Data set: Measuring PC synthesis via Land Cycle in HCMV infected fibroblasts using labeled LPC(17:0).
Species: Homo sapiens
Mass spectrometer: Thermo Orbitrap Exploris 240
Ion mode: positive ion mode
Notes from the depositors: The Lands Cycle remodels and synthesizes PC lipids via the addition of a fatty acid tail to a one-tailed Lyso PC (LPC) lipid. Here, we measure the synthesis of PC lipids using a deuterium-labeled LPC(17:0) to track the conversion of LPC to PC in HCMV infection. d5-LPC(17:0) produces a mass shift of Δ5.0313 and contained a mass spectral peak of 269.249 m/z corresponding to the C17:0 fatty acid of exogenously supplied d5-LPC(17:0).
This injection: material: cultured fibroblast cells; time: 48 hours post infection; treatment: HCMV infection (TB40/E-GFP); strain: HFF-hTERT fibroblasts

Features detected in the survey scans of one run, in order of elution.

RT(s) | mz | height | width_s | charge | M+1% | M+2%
533 | 702.5425 | 1.1e5 | 7 | - | - | -
533 | 726.5426 | 1.1e5 | 4 | - | - | -
533 | 907.2581 | 9.9e4 | 6 | - | - | -
533 | 764.5584 | 7.2e4 | 5 | - | - | -
533 | 850.7481 | 6.6e4 | 14 | - | - | -
533 | 899.6508 | 5.2e4 | 8 | - | - | -
534 | 313.2736 | 5.5e5 | 5 | 1 | 20 | -
534 | 742.6714 | 4.0e5 | 5 | 1 | 50 | -
534 | 552.5713 | 3.8e5 | 4 | 1 | 37 | -
534 | 658.5780 | 2.3e5 | 6 | 1 | 45 | -
534 | 756.6863 | 2.0e5 | 4 | - | - | -
534 | 628.5872 | 1.6e5 | 5 | - | - | -
534 | 856.6782 | 1.6e5 | 14 | - | - | -
534 | 766.6550 | 1.5e5 | 13 | 1 | 47 | -
534 | 788.6517 | 1.3e5 | 16 | - | - | -
534 | 652.5870 | 1.1e5 | 7 | - | - | -
534 | 835.6936 | 1.0e5 | 13 | - | - | -
534 | 766.5805 | 8.9e4 | 29 | - | - | -
534 | 810.6360 | 8.7e4 | 13 | - | - | -
534 | 771.6094 | 7.4e4 | 17 | - | - | -
534 | 852.6998 | 7.4e4 | 11 | - | - | -
534 | 744.7073 | 6.8e4 | 16 | - | - | -
534 | 490.3891 | 6.0e4 | 14 | - | - | -
534 | 399.3379 | 5.8e4 | 12 | - | - | -
534 | 769.6736 | 5.1e4 | 27 | - | - | -
535 | 687.5139 | 4.3e5 | 4 | 1 | 38 | -
535 | 597.5450 | 3.0e5 | 5 | 1 | 29 | -
535 | 670.6336 | 2.4e5 | 4 | 1 | 61 | -
535 | 696.6494 | 2.4e5 | 5 | 1 | 44 | -
535 | 641.5823 | 2.1e5 | 4 | - | - | -
535 | 1009.8030 | 1.7e5 | 4 | 1 | 58 | -
535 | 704.5040 | 1.5e5 | 4 | - | - | -
535 | 677.4853 | 1.4e5 | 4 | 1 | 41 | -
535 | 679.4301 | 1.2e5 | 4 | - | - | -
535 | 755.5010 | 8.6e4 | 3 | - | - | -
535 | 685.5157 | 7.9e4 | 5 | - | - | -
535 | 503.3560 | 7.0e4 | 54 | - | - | -
535 | 823.6839 | 6.7e4 | 6 | - | - | -
535 | 734.6051 | 6.0e4 | 6 | - | - | -
535 | 355.0699 | 6.0e4 | 23 | - | - | -
